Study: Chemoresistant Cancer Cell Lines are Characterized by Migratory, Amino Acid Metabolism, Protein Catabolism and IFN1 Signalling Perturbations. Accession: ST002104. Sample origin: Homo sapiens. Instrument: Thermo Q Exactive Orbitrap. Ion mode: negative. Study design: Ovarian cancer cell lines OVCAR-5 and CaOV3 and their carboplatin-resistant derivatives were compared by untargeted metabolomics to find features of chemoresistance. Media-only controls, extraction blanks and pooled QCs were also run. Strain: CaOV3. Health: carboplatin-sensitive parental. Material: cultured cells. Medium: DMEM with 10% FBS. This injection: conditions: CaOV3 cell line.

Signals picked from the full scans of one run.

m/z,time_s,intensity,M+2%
583.344,219,1.2e6,-
445.295,219,1.1e6,-
329.237,219,1.1e6,-
522.283,219,1.0e6,-
209.154,219,8.6e5,-
312.298,220,1.2e6,-
253.144,221,5.0e6,-
487.399,221,2.2e6,-
722.510,221,1.6e6,-
240.913,221,1.3e6,-
181.054,221,1.0e6,-
791.529,221,8.4e5,-
169.123,222,5.1e6,-
498.289,222,4.2e6,-
215.165,222,2.3e6,-
168.115,222,1.5e6,-
213.149,222,1.4e6,-
462.298,222,1.3e6,-
398.326,222,1.3e6,-
696.566,222,1.0e6,-
309.280,222,8.3e5,-
337.238,223,1.9e6,-
500.278,223,1.7e6,-
187.134,223,1.3e6,-
582.340,223,3.7e6,-
229.180,223,1.0e6,-
452.331,223,9.6e5,-
459.314,223,8.4e5,-
287.221,223,5.3e5,-
94.980,224,1.1e6,-
743.541,224,1.1e6,-
724.595,224,8.2e5,-
259.191,224,7.2e5,-
286.237,224,7.0e5,-
198.865,224,6.4e5,-
270.117,225,8.4e5,-
167.107,225,8.0e5,-
487.346,226,2.9e6,-
155.107,226,1.8e6,-
179.071,226,1.5e6,-
484.327,226,1.1e6,-
765.517,226,1.0e6,-
203.869,226,7.8e5,-
845.574,226,7.3e5,-
200.141,227,4.2e6,-
255.255,227,2.5e6,-
381.699,227,1.9e6,-
699.214,227,1.1e6,-
419.320,227,7.3e5,-
201.022,227,6.8e5,-
424.342,228,1.4e6,-
580.325,228,7.6e5,-
713.575,229,9.4e5,-
138.860,229,8.4e5,-
392.697,229,7.6e5,-
249.032,230,1.9e6,-
436.281,230,1.3e6,-
422.023,230,1.2e6,-
708.342,230,8.6e5,-
278.796,230,6.9e5,-
287.797,230,6.3e5,-
430.989,231,5.2e6,-
663.367,231,4.1e6,15
185.868,231,2.9e6,-
255.277,231,2.7e6,-
554.308,231,2.3e6,-
521.920,231,2.0e6,-
407.656,231,1.2e6,-
387.693,231,1.1e6,-
490.595,231,1.0e6,-
229.791,231,5.5e5,-
667.189,232,4.8e6,22
432.987,232,4.4e6,-
556.324,232,3.6e6,-
461.330,232,1.8e6,-
519.921,232,1.5e6,-
472.629,232,1.4e6,-
523.917,232,1.2e6,-
685.542,232,1.0e6,-
563.560,232,9.3e5,-
383.697,232,3.2e6,-
187.866,232,2.2e6,-
415.021,232,9.4e5,-
209.827,232,8.8e5,-
230.996,232,8.8e5,-
434.984,232,8.4e5,-
729.111,232,8.0e5,-
221.811,232,6.9e5,-
413.024,233,1.6e6,-
385.695,234,2.6e6,-
458.311,234,2.2e6,-
255.181,234,2.1e6,-
333.157,234,1.7e6,-
283.316,234,1.6e6,-
276.799,234,1.5e6,-
333.013,234,1.4e6,-
117.034,234,1.3e6,-
274.801,234,9.5e5,-
98.934,234,8.8e5,-
298.760,235,1.4e6,-
432.295,236,3.3e6,-
144.111,237,1.5e6,-
448.306,239,4.0e6,-
92.067,241,2.4e6,-
960.724,242,4.5e6,-
381.012,242,4.1e6,-
539.411,242,3.3e6,-
202.183,244,3.2e6,-
429.303,248,5.0e6,-
116.899,248,2.9e6,-
89.024,249,2.4e6,-
202.127,251,4.7e6,-
114.901,251,4.7e6,-
296.762,255,5.2e6,-
513.327,257,4.5e6,-
155.143,259,3.8e6,-
92.067,259,3.4e6,-
129.092,261,3.6e6,-
508.120,263,4.8e6,-
567.444,265,2.9e6,-
539.411,265,2.6e6,-
157.123,265,1.1e6,-
220.064,266,5.0e6,-
158.082,266,4.0e6,-
818.553,266,2.0e6,-
1094.983,266,1.1e6,-
546.989,266,1.1e6,-
345.145,266,8.0e5,-
374.244,266,7.1e5,-
373.258,266,6.4e5,-
792.538,267,2.2e6,-
1095.984,267,1.3e6,-
543.043,267,1.0e6,-
1035.066,267,9.1e5,-
364.658,267,8.6e5,-
545.041,267,7.3e5,-
257.008,267,7.1e5,-
405.706,267,6.7e5,-
230.996,267,6.2e5,-
766.526,267,5.8e5,-
413.254,267,5.5e5,-
377.136,268,3.6e6,-
328.151,268,1.5e6,-
272.017,268,1.2e6,-
492.084,268,9.7e5,-
844.569,268,7.5e5,-
267.123,268,7.2e5,-
546.487,268,6.9e5,-
229.144,268,6.3e5,-
605.958,268,6.2e5,-
517.024,269,5.2e6,-
909.228,269,2.6e6,31
470.026,269,1.9e6,-
271.018,269,1.9e6,-
229.134,269,9.8e5,-
517.105,269,8.1e5,-
473.030,269,5.4e5,-
258.511,270,3.6e6,-
298.155,270,1.8e6,-
490.087,270,1.7e6,-
302.978,270,1.2e6,-
472.025,270,9.0e5,-
846.584,270,2.8e6,-
471.033,270,1.0e6,-
548.488,270,1.0e6,-
342.096,270,6.9e5,-
476.092,270,6.5e5,-
201.118,270,6.3e5,-
642.124,270,6.0e5,-
1093.982,270,5.8e5,-
143.035,270,5.5e5,-
820.569,271,4.3e6,17
1096.987,271,1.4e6,67
167.531,271,1.0e6,-
96.969,271,8.8e5,-
364.992,271,5.9e5,-
267.477,271,5.5e5,-
207.865,274,7.3e5,-
296.798,274,6.7e5,-
847.588,275,1.5e6,-
294.799,275,1.3e6,-
579.950,275,1.2e6,-
198.865,275,1.1e6,-
292.801,275,9.7e5,-
239.094,275,6.2e5,-
287.797,276,1.0e6,-
209.045,276,9.4e5,-
218.828,276,6.8e5,-
285.799,277,2.2e6,-
283.801,277,2.0e6,-
374.731,277,9.0e5,-
376.729,277,6.1e5,-
303.765,278,3.1e6,-
127.897,278,2.3e6,-
305.763,278,2.1e6,-
301.767,278,1.9e6,-
392.698,278,1.1e6,-
394.695,278,9.3e5,-
307.761,278,6.5e5,-
390.699,278,6.4e5,-
351.101,280,4.2e6,-
185.105,280,2.8e6,-
259.075,280,8.3e5,-
138.860,281,1.3e6,-
872.598,281,5.9e5,-
408.122,284,7.2e5,-
179.054,285,1.7e6,-
433.140,286,1.2e6,49
675.389,286,1.0e6,-
614.391,287,7.5e5,-
120.901,288,5.2e6,-
101.060,288,4.9e6,-
277.947,288,6.6e5,-
239.076,288,6.1e5,-
227.103,289,1.7e6,-
172.061,289,6.6e5,-
203.558,289,6.4e5,-
89.024,290,2.2e6,-
613.388,290,1.8e6,-
275.949,290,9.7e5,-
438.133,290,8.2e5,-
306.155,291,1.8e6,-
244.155,293,1.1e6,-
122.898,293,7.9e5,-
161.884,293,7.3e5,-
200.165,294,6.7e5,-
169.098,295,5.7e5,-
218.563,297,8.3e5,-
209.827,298,2.8e6,-
166.054,299,3.3e6,-
144.066,299,6.4e5,-
176.038,300,1.1e6,-
96.969,301,1.0e6,-
116.071,302,9.1e5,-
100.985,303,5.4e5,-
430.989,308,1.2e6,-
432.987,309,1.0e6,-
300.758,309,8.2e5,-
335.086,313,9.6e5,-
703.210,316,9.1e5,-
193.052,316,7.3e5,-
229.133,317,3.7e6,-
117.034,317,6.1e5,-
276.799,318,2.5e6,-
278.797,318,1.4e6,-
295.768,318,1.0e6,-
405.010,319,8.4e5,-
413.023,319,1.7e6,-
373.083,319,5.8e5,-
352.105,320,2.6e6,-
289.101,320,1.5e6,-
353.095,320,6.8e5,-
407.007,321,7.8e5,-
274.801,322,1.8e6,-
189.864,322,1.4e6,-
130.087,323,2.3e6,-
175.047,323,1.3e6,-
372.781,324,3.3e6,-
281.850,325,4.5e6,90
415.021,325,9.0e5,-
387.693,327,5.2e6,-
227.793,327,3.8e6,-
389.691,327,1.2e6,-
459.715,328,6.9e5,-
285.846,330,9.8e5,-
386.697,331,5.8e5,-
370.782,334,2.5e6,-
463.711,335,8.1e5,-
174.986,336,3.2e6,-
374.779,336,1.5e6,-
230.139,336,1.1e6,-
201.918,339,6.7e5,-
174.056,339,5.5e5,-
292.140,340,1.5e6,-
461.713,341,1.2e6,-
87.045,341,7.6e5,-
116.043,341,6.0e5,-
476.625,342,3.0e6,-
470.631,342,2.0e6,-
386.298,343,2.1e6,-
179.054,343,5.4e5,-
303.812,346,5.9e5,-
301.814,347,1.8e6,-
392.745,348,5.7e5,-
297.864,348,2.4e6,-
299.815,348,1.4e6,-
386.796,349,1.0e6,-
390.747,349,8.2e5,-
384.798,349,7.9e5,-
295.866,350,2.6e6,-
472.629,353,5.1e6,-
478.624,353,1.1e6,-
625.326,355,6.6e5,-
384.699,358,7.0e5,-
201.113,358,6.5e5,-
219.106,361,9.3e5,-
96.935,364,2.9e6,-
89.024,364,1.6e6,-
182.046,366,6.5e5,-
201.113,368,7.5e5,-
563.560,368,2.2e6,-
288.816,368,1.8e6,-
216.795,368,1.6e6,-
561.562,368,1.6e6,-
565.558,368,1.5e6,-
161.884,368,1.1e6,-
379.747,368,9.3e5,-
317.999,368,7.5e5,-
652.493,368,7.2e5,-
367.729,368,5.7e5,-
292.813,369,1.1e6,-
155.876,371,6.4e5,-
381.744,371,6.0e5,-
89.941,371,5.9e5,-
201.118,372,2.3e6,-
169.873,372,1.4e6,-
203.879,373,6.4e5,-
98.934,374,1.4e6,-
218.792,374,5.9e5,-
214.797,375,2.7e6,-
118.897,375,2.2e6,-
212.800,375,2.1e6,-
199.884,376,2.1e6,-
201.882,378,2.1e6,-
238.756,378,1.1e6,-
316.001,378,9.5e5,-
567.556,378,7.4e5,-
414.970,378,6.3e5,-
365.731,378,8.4e5,-
290.814,379,2.4e6,-
229.958,380,5.3e5,-
159.886,381,1.6e6,-
650.494,381,6.0e5,-
201.113,382,3.2e6,-
215.898,383,2.6e6,-
330.662,383,9.4e5,-
217.896,383,5.7e5,-
171.871,384,1.4e6,-
119.951,385,1.2e6,-
153.878,386,8.0e5,-
180.872,386,7.1e5,-
223.843,386,6.3e5,-
213.899,387,3.0e6,-
193.147,387,5.5e5,-
353.071,387,5.3e5,-
236.759,387,5.0e6,-
210.882,387,1.8e6,-
304.830,387,1.3e6,-
121.950,387,9.1e5,-
559.564,387,5.6e5,-
221.845,388,3.6e6,-
208.884,388,1.9e6,-
185.887,388,9.8e5,-
189.837,389,2.4e6,-
192.646,390,2.5e6,-
183.889,390,1.2e6,-
302.832,390,1.1e6,-
306.828,390,6.9e5,-
201.118,391,3.2e6,-
187.839,391,2.4e6,-
201.186,391,1.6e6,-
377.749,391,6.0e5,-
312.776,392,1.3e6,-
107.934,393,1.8e6,-
490.640,395,7.6e5,-
129.065,396,7.1e5,-
484.647,396,6.7e5,-
397.712,397,3.0e6,-
488.642,397,1.4e6,-
334.657,397,7.9e5,-
390.699,397,6.9e5,-
678.498,397,5.5e5,-
481.629,397,7.6e5,-
486.645,398,1.3e6,-
585.521,398,6.2e5,-
129.070,398,6.0e5,-
188.986,399,2.3e6,-
395.714,399,1.5e6,-
401.707,399,1.2e6,-
201.074,399,8.6e5,-
353.071,399,6.0e5,-
575.578,399,5.5e5,-
191.835,400,1.2e6,-
248.079,400,7.1e5,-
156.066,400,5.7e5,-
143.108,401,6.7e5,-
112.982,401,5.9e5,-
310.778,402,3.8e6,-
326.124,402,6.7e5,-
822.579,402,6.6e5,-
178.873,403,7.7e5,-
306.782,404,4.4e6,-
460.327,404,8.1e5,-
376.729,404,5.8e5,-
201.113,405,4.3e6,-
372.733,405,7.3e5,-
201.257,406,1.1e6,-
741.498,406,7.9e5,-
171.102,406,7.8e5,-
577.576,406,7.1e5,-
